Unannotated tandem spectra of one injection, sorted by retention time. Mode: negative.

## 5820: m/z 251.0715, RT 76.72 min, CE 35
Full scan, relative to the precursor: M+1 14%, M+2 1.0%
169.2094 0.05
208.2296 0.51
209.1537 0.12
212.1048 0.05
223.1199 0.21
224.1955 0.29
234.2602 0.18
251.0694 1.00

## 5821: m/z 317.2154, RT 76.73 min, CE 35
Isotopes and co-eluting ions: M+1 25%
273.1671 0.04
289.1688 0.01
299.2961 1.00

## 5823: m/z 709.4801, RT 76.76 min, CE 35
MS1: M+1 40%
279.2446 1.00
280.2977 0.54
397.1636 0.02
416.4677 0.02
447.3884 0.08
448.5036 0.03
626.0497 0.02
652.0187 0.02
665.3157 0.04
666.2062 0.01
671.1940 0.01
690.4226 0.01

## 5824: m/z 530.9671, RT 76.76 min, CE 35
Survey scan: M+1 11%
168.8852 0.33
185.0608 0.16
219.0343 0.22
269.2054 0.26
281.1869 0.91
316.2855 0.19
331.0821 0.80
381.0795 0.66
385.2278 0.26
417.2739 0.19
426.3360 0.15
434.1797 0.36
446.3666 0.18
451.3824 0.19
470.1030 0.31
471.3568 0.26
484.9040 0.57
486.2587 0.57
487.0621 0.26
494.1545 1.00
495.0649 0.16
511.1060 0.31
512.3843 0.41
513.5043 0.98
514.5156 0.15
515.3858 0.22
517.5285 0.22
530.9594 0.26

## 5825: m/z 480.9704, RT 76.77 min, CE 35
169.0656 0.21
201.0985 0.09
219.0688 0.17
230.9248 0.08
245.1740 0.22
280.9806 0.73
299.2246 0.07
331.0361 1.00
332.0561 0.07
333.3924 0.15
339.1374 0.06
381.1262 0.14
382.1808 0.24
401.3870 0.13
413.3780 0.06
425.1495 0.16
426.5226 0.07
428.9723 0.08
435.1440 0.49
436.3314 0.34
437.2050 0.23
442.7949 0.14
445.3687 0.22
447.2364 0.10
451.3814 0.06
462.4544 0.34
463.3421 0.56
464.5172 0.18

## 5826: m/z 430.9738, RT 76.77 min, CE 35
168.9955 0.18
178.1046 0.16
226.7411 0.09
230.0318 0.11
230.9018 0.24
281.1143 1.00
313.2719 0.14
325.1828 0.30
333.3510 0.29
335.3495 0.10
339.4176 0.23
343.1748 0.20
345.1252 0.12
363.0220 0.12
369.2785 0.19
384.3654 0.44
385.2362 0.22
386.2876 0.56
387.4308 0.58
393.4088 0.24
394.3241 0.13
395.2248 0.41
396.1338 0.34
397.3965 0.14
412.2535 0.84
413.2523 0.56
415.1640 0.35
425.7483 0.22

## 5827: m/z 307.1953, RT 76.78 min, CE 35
96.9351 1.00
184.8464 0.09
190.2100 0.01
209.1650 0.05
217.1345 0.03
219.2035 0.04
248.0886 0.02
259.2763 0.04
260.7559 0.02
263.1433 0.20
264.9280 0.05
266.8829 0.02
271.1637 0.02
278.9954 0.08
288.1469 0.04
289.0710 0.24
291.1851 0.10

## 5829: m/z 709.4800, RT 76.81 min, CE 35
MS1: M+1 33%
279.3113 1.00
280.2640 0.39
423.4267 0.01
447.3075 0.09
448.2307 0.12
584.6773 0.01
624.1624 0.01
625.1891 0.01
632.9716 0.01
644.9308 0.01
672.2906 0.01
690.7079 0.02
691.4311 0.03
693.1459 0.02
694.1354 0.02
701.5887 0.01

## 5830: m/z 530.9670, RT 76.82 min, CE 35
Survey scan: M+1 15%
168.9512 0.15
218.9044 0.31
242.9350 0.13
269.0081 0.24
281.0746 0.56
328.3676 0.11
331.1270 0.21
331.9688 0.11
380.9943 0.20
412.2041 0.13
434.2438 0.32
435.0553 0.30
463.1283 0.08
468.9728 0.13
471.2156 0.31
472.2333 0.15
479.2236 0.09
485.1838 0.34
486.3273 0.38
487.0485 0.32
488.0270 0.16
493.3771 0.15
494.3639 0.50
496.2142 0.27
499.4399 0.09
511.2095 0.09
512.1816 1.00
513.2684 0.55

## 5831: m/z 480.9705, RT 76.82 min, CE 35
169.0719 0.78
178.8605 0.08
184.8228 0.10
218.9620 0.21
257.3018 0.16
281.0584 0.86
330.9525 0.60
333.2455 0.16
351.4100 0.18
365.3883 0.13
384.2065 0.16
400.0660 0.12
403.1912 0.09
405.1414 0.11
419.4074 0.19
420.9428 0.32
423.2983 0.21
424.0532 0.09
434.3459 0.08
435.2963 0.42
436.4406 0.74
437.2695 0.71
439.2223 0.26
444.3127 0.76
445.4550 0.34
461.1383 0.09
462.4173 0.19
463.2951 1.00

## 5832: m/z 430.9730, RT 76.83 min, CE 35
168.9666 0.78
201.1367 0.11
219.0111 0.13
230.9814 0.17
243.0357 0.12
259.9228 0.14
281.1040 0.90
286.3024 0.10
356.9404 0.12
359.3976 0.20
362.2916 0.10
365.1046 0.14
370.3440 0.19
371.3709 0.22
373.1961 0.10
375.3154 0.15
382.2902 0.10
384.3831 0.16
385.1218 0.63
386.1475 0.30
387.1316 0.40
395.4035 0.19
397.2323 0.10
398.3106 0.18
411.2537 0.21
412.4317 1.00
413.3890 0.44
414.3185 0.26

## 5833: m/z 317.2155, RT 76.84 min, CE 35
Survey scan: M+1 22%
270.9024 0.02
273.1268 0.03
299.2262 1.00
301.1152 0.04

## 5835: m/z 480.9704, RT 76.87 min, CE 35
168.9666 0.21
176.8854 0.08
212.7952 0.09
245.0526 0.14
269.2662 0.05
281.0927 1.00
307.2729 0.08
310.9368 0.06
331.1616 0.63
337.2354 0.14
391.2404 0.06
393.1036 0.22
401.4774 0.06
407.4168 0.10
412.8797 0.12
421.0613 0.10
422.7462 0.20
432.7792 0.09
434.8042 0.15
435.5057 0.25
436.5319 0.17
437.5260 0.14
441.1675 0.18
445.2950 0.13
459.8658 0.09
461.1153 0.13
462.3730 0.58
463.3518 0.58

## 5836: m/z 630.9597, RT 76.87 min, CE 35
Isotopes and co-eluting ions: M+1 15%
240.2735 0.11
269.0437 0.31
293.0377 0.08
296.8641 0.08
319.1840 0.35
331.1120 0.51
369.3535 0.14
380.2133 0.06
381.2164 0.28
423.4951 0.07
426.2056 0.15
443.2248 0.06
511.9578 0.23
515.5971 0.14
531.3272 0.07
559.2595 0.10
562.8073 0.35
573.3373 0.05
582.4769 0.15
584.2679 0.21
585.2100 0.14
587.2330 0.23
597.4090 0.06
602.8621 0.09
608.0881 0.49
611.3707 0.07
612.0618 0.22
613.5092 1.00

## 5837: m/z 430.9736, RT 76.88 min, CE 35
168.9612 0.49
202.0826 0.08
231.1441 0.09
281.0989 0.44
282.1114 0.12
301.3049 0.07
305.1398 0.10
313.2491 0.08
332.1254 0.09
342.2854 0.35
343.2171 0.25
353.4361 0.11
355.1347 0.11
356.3538 0.10
359.3978 0.09
363.2689 0.09
370.1023 0.08
383.2964 0.07
384.6848 0.31
386.1971 0.45
387.1004 0.31
396.3799 0.12
401.4012 0.14
403.1778 0.32
410.7886 0.10
412.4866 0.38
413.1615 1.00
413.9460 0.11

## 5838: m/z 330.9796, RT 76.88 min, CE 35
181.0978 0.04
185.1923 0.02
241.2224 0.01
264.2827 0.01
267.2363 0.05
268.3314 0.02
285.1794 0.05
287.2047 0.03
288.0334 0.02
292.2859 0.01
294.2486 0.01
298.3410 0.01
302.3365 0.02
303.0638 0.03
310.8914 0.05
311.7100 0.02
312.3848 0.20
313.3645 1.00
314.6818 0.01
315.3759 0.05

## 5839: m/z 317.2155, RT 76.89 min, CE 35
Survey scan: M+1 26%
270.8724 0.02
273.1901 0.02
299.2177 1.00
301.3383 0.03

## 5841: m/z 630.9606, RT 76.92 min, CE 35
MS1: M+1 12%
224.0324 0.21
230.9335 0.34
269.1891 0.15
270.2024 0.16
280.9232 0.46
289.1563 0.26
318.9431 0.41
331.1526 1.00
450.1494 0.12
456.5066 0.14
485.2252 0.22
488.2726 0.15
525.1811 0.15
531.5662 0.60
546.3728 0.16
558.8481 0.26
562.4788 0.25
566.9603 0.24
568.3750 0.28
569.2189 0.23
585.2883 0.27
586.1540 0.45
586.8674 0.22
587.6339 0.14
594.4377 0.33
602.2287 0.27
611.1075 0.70
613.6206 0.61

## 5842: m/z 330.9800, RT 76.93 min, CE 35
97.1014 0.01
111.0696 0.01
161.9007 0.02
173.0198 0.03
185.0846 0.01
243.0992 0.01
259.2174 0.01
268.0589 0.03
272.9332 0.01
276.0735 0.01
285.0742 0.05
286.8558 0.08
294.0794 0.02
295.2320 0.01
310.9154 0.04
312.6932 0.39
313.3409 1.00
314.2891 0.03

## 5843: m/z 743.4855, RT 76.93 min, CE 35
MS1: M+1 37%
257.1034 0.01
277.0438 0.04
278.3234 0.02
279.3294 0.02
345.3494 0.02
413.1694 0.02
507.3254 0.12
508.3062 0.17
509.3651 0.18
528.1389 0.01
627.2380 0.01
653.0615 0.01
661.0207 0.02
665.1857 0.01
671.1918 0.01
676.9494 0.03
679.1160 0.01
680.9962 1.00
698.4771 0.01
699.1058 0.02
700.6636 0.04
717.3251 0.01
724.8250 0.04
727.2048 0.04

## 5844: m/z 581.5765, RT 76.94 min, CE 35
170.1088 0.11
236.9565 0.17
269.0045 0.32
281.0405 0.86
317.3808 0.13
319.1385 0.31
322.9037 0.13
331.1265 1.00
381.0000 1.00
393.0552 0.12
410.7838 0.33
431.2283 0.16
441.1013 0.21
487.1782 0.14
489.2486 0.19
501.5711 0.27
505.2331 0.24
512.9573 0.12
517.1087 0.15
521.3958 0.16
523.3887 0.20
536.0126 0.13
545.2444 0.46
547.0170 0.20
549.1027 0.12
563.4770 0.29
564.1162 0.38
576.8144 0.21

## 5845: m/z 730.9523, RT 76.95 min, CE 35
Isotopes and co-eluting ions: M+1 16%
211.2449 0.53
283.2231 0.16
331.0547 1.00
381.2246 0.22
417.6542 0.21
454.1010 0.18
474.0837 0.35
475.2862 0.20
481.0530 0.68
519.2512 0.21
523.2795 0.28
559.9709 0.81
567.4761 0.14
604.1940 0.68
621.0591 0.47
629.6292 0.17
632.6243 0.23
640.3043 0.50
654.3664 0.14
672.2281 0.29
684.7634 0.15
687.2130 0.61
693.1473 0.48
694.6752 0.32
695.6279 0.61
711.2617 0.27
712.2737 0.57
726.8345 0.27

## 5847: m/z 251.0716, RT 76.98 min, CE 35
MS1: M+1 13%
94.0746 0.08
146.1021 0.06
169.0861 0.17
178.0050 0.08
179.1497 0.21
181.0598 0.07
191.0998 0.09
192.9852 0.13
194.1559 0.10
205.0691 0.17
206.1521 0.67
207.0822 0.79
208.1611 0.47
209.0194 0.20
222.0816 0.29
223.0746 1.00
224.1533 0.12
235.0301 0.20

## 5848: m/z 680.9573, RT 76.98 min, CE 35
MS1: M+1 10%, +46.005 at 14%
218.9050 0.32
237.2787 0.27
238.9572 0.24
251.9676 0.65
254.9889 0.48
311.3885 0.36
331.2019 1.00
349.9204 0.29
365.3960 0.25
369.1058 0.21
381.0759 0.50
386.3975 0.25
411.8759 0.23
419.0157 0.37
423.3996 0.79
445.3264 0.23
510.0743 0.35
519.8472 0.32
604.5011 0.41
619.4518 0.21
620.6932 0.22
635.2297 0.47
637.0455 0.40
639.0378 0.24
639.9326 0.30
644.8674 0.35
662.1918 0.25
663.4776 0.57

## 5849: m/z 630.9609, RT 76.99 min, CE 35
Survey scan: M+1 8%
218.0108 0.27
219.0961 0.16
280.8777 0.84
289.0675 0.26
297.2469 0.26
299.2628 0.22
307.3089 0.52
331.2832 0.79
348.7906 0.41
360.0802 0.56
381.2322 0.64
430.9336 0.35
456.0729 0.26
496.8083 0.42
547.0613 0.39
567.0423 0.46
569.5504 0.50
570.3044 0.26
575.1792 0.64
584.7794 0.42
585.6547 0.37
586.5701 0.39
587.5331 1.00
595.6423 0.24
610.9766 0.25
612.3826 0.20
613.1301 0.82
613.7512 0.34

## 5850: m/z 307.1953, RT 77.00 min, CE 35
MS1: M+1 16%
94.8806 0.05
96.9131 1.00
159.1054 0.06
206.0562 0.04
219.2450 0.05
223.2575 0.08
233.0703 0.02
240.9005 0.08
252.9132 0.04
261.1050 0.11
263.1495 0.28
264.1701 0.03
271.1253 0.02
279.1995 0.09
279.8755 0.02
287.2350 0.13
289.0734 0.64
291.2546 0.04

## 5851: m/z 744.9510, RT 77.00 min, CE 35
237.2646 0.02
255.2389 0.04
256.2737 0.07
277.3396 0.07
278.1843 0.10
279.2849 0.20
280.2414 0.11
412.4750 0.03
413.8459 0.03
414.7001 0.04
416.4399 0.03
484.0693 0.03
484.7219 0.02
488.4288 0.03
489.8088 0.03
506.2822 0.04
507.3669 0.78
508.3997 1.00
509.2725 0.04
662.9232 0.03
680.9311 0.79
684.5923 0.04
698.9732 0.04
708.8248 0.04
725.0847 0.02
726.0144 0.07
727.0378 0.04
727.7039 0.02

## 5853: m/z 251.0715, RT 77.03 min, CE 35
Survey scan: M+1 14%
104.9516 0.08
166.0956 0.05
166.9802 0.08
179.9180 0.08
182.2348 0.08
192.0516 0.07
206.1194 0.07
207.0461 0.83
207.9819 0.84
209.0022 0.81
210.2209 0.07
222.1338 0.44
223.1459 1.00
231.0908 0.06
232.9371 0.14
235.0857 0.17

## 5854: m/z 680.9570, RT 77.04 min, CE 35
218.7983 0.25
269.0223 0.44
280.9056 0.39
331.1236 0.58
334.0866 0.12
381.1127 0.69
430.9971 0.59
435.0709 0.31
445.1046 0.33
481.0897 0.13
524.5512 0.12
545.6553 0.77
573.9970 0.21
578.4326 0.21
597.2150 0.39
614.3770 0.22
615.0658 0.23
617.0712 0.11
617.9489 0.18
620.7311 0.27
634.1910 0.46
636.6168 0.87
644.0801 0.79
653.5961 0.26
662.6333 1.00
663.5738 0.29
670.0172 0.47
671.3731 0.16

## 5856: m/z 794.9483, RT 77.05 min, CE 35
261.0238 0.03
420.3934 0.04
435.9844 0.02
454.4453 0.02
464.1149 0.03
537.3488 0.03
538.4124 0.01
573.2803 0.01
592.9464 0.01
641.0019 0.04
722.7166 0.01
726.9926 0.02
730.9838 1.00
747.5634 0.03
748.4012 0.32
751.0943 0.06
757.8255 0.02
763.1113 0.02
767.9985 0.02
771.9837 0.02
774.9400 0.07
776.5515 0.05

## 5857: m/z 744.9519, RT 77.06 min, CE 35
254.7268 0.03
272.8531 0.01
278.2885 0.02
279.3142 0.14
280.1820 0.08
412.9736 0.01
414.3679 0.02
415.3112 0.02
446.1946 0.01
469.4130 0.01
484.3301 0.03
487.2552 0.01
489.5220 0.01
506.1215 0.01
507.3301 0.74
508.3041 1.00
509.1578 0.04
509.8092 0.01
656.8405 0.01
660.8398 0.02
680.9288 0.67
698.1980 0.04
700.6161 0.02
707.9689 0.02
724.6243 0.01
725.2250 0.02
726.6848 0.06
727.4859 0.01

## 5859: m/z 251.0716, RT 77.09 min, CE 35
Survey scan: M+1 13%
96.8810 0.10
105.0333 0.21
122.9709 0.04
124.9597 0.04
136.8942 0.16
146.0140 0.04
173.8614 0.04
183.2048 0.20
207.1760 1.00
208.1154 0.31
209.0946 0.22
209.7611 0.05
222.1174 0.25
223.1234 0.78
224.1805 0.16
233.1354 0.19
235.0951 0.17

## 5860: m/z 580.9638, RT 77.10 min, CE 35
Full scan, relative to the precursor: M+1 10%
168.8996 0.38
219.1100 0.29
268.9952 0.29
281.0286 1.00
319.0352 0.15
331.1542 0.72
381.1723 0.80
409.3445 0.35
431.0291 0.32
466.3475 0.20
469.1760 0.38
481.2972 0.16
493.1574 0.21
512.1858 0.55
516.3464 0.23
517.4004 0.17
522.5620 0.16
535.2278 0.31
536.1843 0.53
537.4509 0.36
541.1230 0.19
544.2926 0.45
545.1450 0.36
560.5964 0.36
562.1473 0.36
563.2564 0.23
565.4714 0.15
571.5275 0.20

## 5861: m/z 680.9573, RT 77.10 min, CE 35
218.9614 0.58
277.2459 0.28
281.0638 0.54
319.0001 0.15
323.3326 0.12
337.4061 0.40
369.1357 0.26
381.1702 0.59
418.6783 0.14
431.2468 0.28
470.4462 0.66
481.1414 0.43
494.2754 0.31
556.9885 0.40
583.2745 0.12
603.2448 0.22
618.5089 0.34
619.7294 0.20
630.7874 1.00
634.7111 0.17
637.5964 0.39
642.1695 0.18
644.3828 0.62
645.4396 0.22
661.1811 0.14
662.5496 0.37
663.4076 0.36
665.5585 0.62

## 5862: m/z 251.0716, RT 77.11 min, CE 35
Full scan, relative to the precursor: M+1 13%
75.0493 0.06
97.0765 0.05
149.0444 0.10
151.1806 0.44
195.2092 0.21
196.1889 0.05
207.2421 0.21
209.2108 0.43
223.1969 0.44
224.1459 0.15
233.1915 0.18
234.0770 1.00
234.9271 0.19
235.9048 0.11

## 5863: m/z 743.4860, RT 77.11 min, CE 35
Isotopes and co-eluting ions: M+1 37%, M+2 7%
227.0661 0.01
253.8546 0.02
255.2425 0.03
279.2822 0.03
280.2576 0.04
281.3368 0.03
457.1375 0.01
489.2969 0.02
507.2979 0.08
508.3908 0.24
509.3187 0.14
567.3864 0.01
605.1256 0.02
635.0021 0.01
680.9951 1.00
682.2634 0.02
698.8773 0.02
700.7228 0.01
701.3954 0.02
726.9443 0.02
727.6736 0.03
736.3375 0.02

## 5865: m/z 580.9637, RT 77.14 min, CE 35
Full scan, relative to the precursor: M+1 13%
168.9482 0.32
247.3084 0.08
269.0176 0.21
281.1362 0.53
318.9349 0.15
331.1645 0.21
338.3119 0.15
339.9919 0.13
348.2770 0.17
353.3748 0.13
381.0085 1.00
382.4042 0.24
431.2098 0.13
448.9007 0.10
455.1258 0.08
467.4476 0.12
482.8411 0.12
501.2191 0.10
512.1110 0.10
515.0314 0.11
517.0471 0.09
519.2543 0.23
534.5419 0.10
535.2752 0.28
537.4282 0.18
557.1230 0.10
561.0645 0.13
563.2888 0.33

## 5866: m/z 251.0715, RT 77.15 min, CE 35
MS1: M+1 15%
80.0005 0.23
149.9862 0.09
181.1692 0.12
195.1131 0.44
207.8134 0.77
209.0311 0.36
210.8690 0.17
222.7934 1.00
224.1820 0.25
231.9147 0.21
233.0160 0.27
234.9692 0.29

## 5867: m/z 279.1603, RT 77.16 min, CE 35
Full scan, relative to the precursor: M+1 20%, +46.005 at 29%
82.9862 0.02
121.1278 0.02
136.9193 0.14
148.9551 0.02
152.0613 0.02
178.1717 0.53
179.0262 0.03
190.9489 0.02
195.0476 0.01
207.0944 1.00
209.0224 0.02
222.0535 0.40
223.2071 0.02
231.0034 0.03
233.0327 0.05
235.1911 0.65
237.2281 0.06
241.9176 0.01
247.1710 0.01
251.1850 0.05
259.1440 0.10
261.2639 0.10
262.0504 0.03
263.1086 0.15

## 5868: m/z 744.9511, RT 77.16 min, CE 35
255.1612 0.07
256.3146 0.06
279.2987 0.07
280.3005 0.07
415.3223 0.05
416.1243 0.02
465.4481 0.01
484.4688 0.02
487.2209 0.01
490.1976 0.01
507.2358 0.50
508.4033 1.00
509.3810 0.05
544.3735 0.03
621.1144 0.01
680.9424 0.46
697.9955 0.05
698.7648 0.01
699.6474 0.02
700.8685 0.02
708.4395 0.01
724.9760 0.06
726.3833 0.02
744.9428 0.01

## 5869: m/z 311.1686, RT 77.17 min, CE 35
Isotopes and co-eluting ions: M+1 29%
94.9851 0.02
128.8643 0.01
139.1385 0.02
140.9030 0.01
169.9345 0.08
171.2080 0.05
182.9823 1.00
183.9227 0.12
197.1175 0.21
198.1463 0.18
199.1573 0.02
212.1515 0.01
217.1046 0.01
227.2861 0.02
237.1062 0.03
239.1864 0.06
240.1657 0.02
247.2863 0.09
249.2372 0.09
253.0337 0.07
265.3183 0.02
265.9549 0.02
267.3082 0.18
281.0923 0.06
291.2914 0.04
293.0872 0.64
293.7506 0.06
295.1525 0.02

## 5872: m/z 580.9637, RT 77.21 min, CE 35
169.2213 0.06
219.0744 0.11
269.1304 0.10
281.0436 1.00
318.9561 0.19
326.9430 0.11
331.1090 0.20
358.9646 0.06
381.1344 0.18
431.2484 0.07
455.9109 0.08
466.6995 0.10
482.6732 0.11
491.2740 0.07
493.7601 0.09
501.7488 0.16
512.3977 0.20
513.0383 0.09
519.6937 0.09
520.9892 0.06
533.9238 0.17
536.1911 0.15
537.2369 0.32
542.3751 0.11
560.0316 0.15
561.1011 0.11
562.4314 0.09
563.5963 0.23

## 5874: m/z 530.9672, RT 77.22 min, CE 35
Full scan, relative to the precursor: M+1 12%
219.1561 0.12
255.2195 0.13
261.0963 0.12
263.1106 0.08
269.9727 0.07
280.9985 0.30
283.1890 0.19
331.1149 1.00
332.0005 0.13
339.6754 0.13
359.0895 0.28
381.3405 0.27
432.4229 0.10
433.8159 0.24
463.3531 0.59
467.8801 0.10
484.3217 0.10
485.2630 0.21
486.0165 0.11
487.1888 0.08
493.3766 0.15
494.4840 0.51
495.4545 0.21
511.3066 0.13
512.5217 0.14
513.4238 0.23
516.3113 0.09
518.0937 0.11

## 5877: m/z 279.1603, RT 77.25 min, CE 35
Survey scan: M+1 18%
137.0945 0.12
151.1327 0.02
161.0574 0.06
178.1697 0.59
204.9958 0.01
207.1669 1.00
213.1122 0.01
221.8249 0.68
223.2288 0.02
233.1233 0.01
235.2288 0.90
251.2512 0.01
251.9793 0.01
261.3281 0.02
263.0285 0.10

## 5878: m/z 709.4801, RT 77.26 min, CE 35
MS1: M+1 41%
279.2209 1.00
447.2960 0.17
448.3661 0.07
455.3864 0.01
457.4228 0.01
520.3573 0.01
563.2354 0.02
583.2310 0.01
625.8040 0.01
642.8093 0.01
663.9874 0.04
691.2379 0.05

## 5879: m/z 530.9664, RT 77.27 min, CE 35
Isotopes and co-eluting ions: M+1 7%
169.0877 0.29
219.0395 0.37
242.9000 0.16
244.2113 0.17
262.2255 0.12
271.0542 0.15
281.0844 1.00
331.0419 0.39
381.1656 0.31
385.0766 0.13
405.1895 0.12
415.4852 0.13
434.2969 0.24
446.9720 0.13
449.1311 0.14
468.3581 0.14
471.4275 0.27
472.4363 0.35
483.0861 0.13
485.5580 0.52
487.3981 0.21
489.9641 0.15
494.2244 0.12
495.2560 0.41
496.1994 0.20
511.2421 0.11
512.2692 0.25
513.2693 0.39

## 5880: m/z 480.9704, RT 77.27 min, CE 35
168.9688 0.38
226.9668 0.13
281.0141 0.96
299.1843 0.08
315.2660 0.07
331.0962 0.75
332.0823 0.07
361.3835 0.07
377.8932 0.11
403.2592 0.16
405.4277 0.21
409.0339 0.10
412.9065 0.13
417.2760 0.09
423.0994 0.29
434.1509 0.08
435.3361 0.33
436.6513 0.69
437.5276 1.00
444.2104 0.26
445.2060 0.18
461.4141 0.28
462.3920 0.19
463.4235 0.99
464.2809 0.21
464.9082 0.11
478.2184 0.11
479.3041 0.16

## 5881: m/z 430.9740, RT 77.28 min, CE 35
169.0980 0.37
186.9343 0.10
218.8951 0.11
230.8711 0.11
275.1256 0.12
281.0625 1.00
282.0437 0.09
301.2164 0.09
316.8491 0.19
335.3443 0.07
349.0856 0.12
368.2090 0.36
371.6951 0.25
382.6633 0.11
385.0112 0.38
386.3292 0.27
387.1536 0.44
388.4660 0.07
394.2367 0.10
399.0739 0.08
403.1900 0.25
410.3612 0.09
412.1554 0.72
413.1644 0.59
414.0424 0.21
415.2466 0.11
416.2702 0.07
421.9851 0.09

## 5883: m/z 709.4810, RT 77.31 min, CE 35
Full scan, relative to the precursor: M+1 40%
279.2535 1.00
280.2481 0.25
378.3854 0.01
429.3203 0.02
447.3610 0.06
448.3270 0.08
453.1224 0.01
538.5674 0.01
567.3387 0.03
583.1348 0.02
623.4447 0.01
646.0652 0.01
664.2827 0.02
664.9846 0.01
666.7453 0.01
686.9167 0.01
688.4025 0.01
691.2380 0.01

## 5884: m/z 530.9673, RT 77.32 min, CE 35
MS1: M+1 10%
220.0160 0.10
267.1748 0.19
268.7975 0.25
280.9352 1.00
331.1328 0.39
356.2397 0.12
377.2257 0.13
381.1339 0.69
406.4302 0.08
410.9542 0.11
418.7935 0.22
433.9810 0.54
442.2406 0.19
446.0564 0.11
471.1802 0.42
473.0691 0.18
479.2232 0.11
484.3787 0.20
485.7032 0.32
487.1646 0.15
493.2578 0.15
494.2357 0.50
495.0481 0.41
512.0202 0.11
512.7025 0.37
513.6840 0.30
515.4331 0.12
521.3422 0.17

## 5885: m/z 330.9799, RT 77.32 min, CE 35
127.0594 0.07
154.9475 0.03
175.0047 0.03
181.0020 0.10
183.9185 0.03
195.0457 0.06
211.0909 0.13
214.8285 0.03
229.1243 0.04
234.9637 0.12
241.2128 0.06
243.1841 0.16
251.2130 0.03
257.0773 0.03
265.1922 0.03
268.1601 0.04
270.2157 0.05
272.3425 0.11
273.1530 0.07
285.0102 0.09
286.7013 0.13
287.3202 0.11
291.1614 0.05
297.2145 0.06
303.2401 0.08
312.7257 1.00
315.3924 0.24
325.3326 0.04

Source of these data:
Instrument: LTQ-FT (Thermo Fisher Scientific)
Run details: a blank or control run
Project: LC-MS analysis of parsley
